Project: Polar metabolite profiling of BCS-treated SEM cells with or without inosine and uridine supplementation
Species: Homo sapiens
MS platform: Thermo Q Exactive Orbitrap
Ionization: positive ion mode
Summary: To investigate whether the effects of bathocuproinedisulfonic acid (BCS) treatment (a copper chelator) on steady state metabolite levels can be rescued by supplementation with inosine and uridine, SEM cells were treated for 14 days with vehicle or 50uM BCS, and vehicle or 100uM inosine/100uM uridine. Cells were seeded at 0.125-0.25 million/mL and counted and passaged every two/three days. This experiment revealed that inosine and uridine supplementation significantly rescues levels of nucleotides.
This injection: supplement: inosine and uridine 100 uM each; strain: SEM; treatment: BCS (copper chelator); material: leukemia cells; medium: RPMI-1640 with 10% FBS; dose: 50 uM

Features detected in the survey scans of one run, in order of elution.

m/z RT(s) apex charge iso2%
389.056 462 6.4e5 - -
199.060 462 6.4e5 - -
173.044 462 6.0e5 - -
495.062 462 5.6e5 - -
721.053 462 5.2e5 - -
120.069 462 5.1e5 - -
552.059 462 5.0e5 1 67
414.123 462 4.9e5 - -
288.055 462 4.9e5 - -
181.037 462 4.4e5 - -
368.099 462 4.4e5 - -
660.062 462 4.4e5 - -
133.071 462 4.2e5 - -
85.028 462 3.7e5 - -
178.123 462 3.7e5 - -
344.040 462 3.6e5 - -
194.085 462 3.4e5 - -
270.148 462 3.3e5 - -
550.062 462 3.3e5 - -
505.048 462 3.1e5 - -
170.117 462 3.0e5 - -
185.044 462 2.8e5 - -
311.108 462 2.8e5 - -
173.201 462 2.6e5 - -
298.112 462 2.5e5 - -
172.061 462 2.4e5 - -
230.046 462 2.3e5 - -
289.041 462 2.3e5 - -
183.029 462 2.1e5 - -
482.094 462 2.1e5 - -
303.068 462 1.8e5 - -
733.555 462 1.8e5 - -
225.039 462 1.6e5 - -
248.017 462 1.5e5 - -
124.039 462 1.4e5 - -
503.050 463 7.2e5 - -
386.128 463 5.0e5 - -
409.077 463 4.8e5 - -
158.154 463 4.5e5 - -
72.081 463 4.3e5 - -
358.071 463 3.3e5 - -
416.139 463 3.3e5 - -
219.047 463 3.0e5 - -
380.118 463 2.9e5 - -
233.046 463 2.4e5 - -
309.129 463 2.4e5 - -
315.069 463 2.4e5 - -
454.119 463 2.3e5 - -
363.032 463 2.2e5 - -
209.154 463 1.6e5 - -
335.081 464 7.7e5 - -
707.074 464 7.5e5 - -
607.060 464 3.8e5 - -
196.064 464 3.7e5 - -
371.041 464 3.5e5 - -
219.057 464 2.7e5 - -
214.180 464 2.4e5 - -
297.092 464 2.1e5 - -
143.045 464 2.1e5 - -
293.010 464 2.0e5 - -
368.118 464 1.9e5 - -
230.079 464 1.8e5 - -
294.100 464 1.7e5 - -
123.080 464 1.5e5 - -
456.134 464 1.5e5 - -
225.048 465 6.3e5 - -
164.092 465 4.5e5 - -
214.071 465 3.7e5 - -
335.037 465 3.2e5 - -
373.054 465 3.1e5 - -
561.094 465 2.7e5 - -
285.104 465 2.7e5 - -
234.076 465 2.5e5 - -
284.097 465 2.5e5 - -
430.108 465 2.2e5 - -
168.069 465 1.9e5 - -
352.123 465 1.8e5 - -
426.047 465 1.8e5 - -
83.085 465 1.5e5 - -
517.119 465 1.5e5 - -
84.044 466 7.3e5 - -
321.079 466 2.9e5 - -
370.051 466 1.4e5 - -
345.056 467 2.9e5 - -
188.176 467 2.6e5 - -
746.567 467 2.0e5 - -
438.378 467 1.7e5 - -
300.201 467 1.7e5 - -
808.583 467 9.7e4 - -
131.082 467 9.6e4 - -
170.065 468 1.8e5 - -
128.143 468 1.6e5 - -
136.039 468 1.3e5 - -
142.123 468 1.0e5 - -
102.128 470 4.8e5 - -
431.079 470 1.8e5 - -
377.202 470 1.7e5 - -
475.048 470 1.6e5 - -
582.989 470 1.5e5 - -
144.138 470 1.3e5 - -
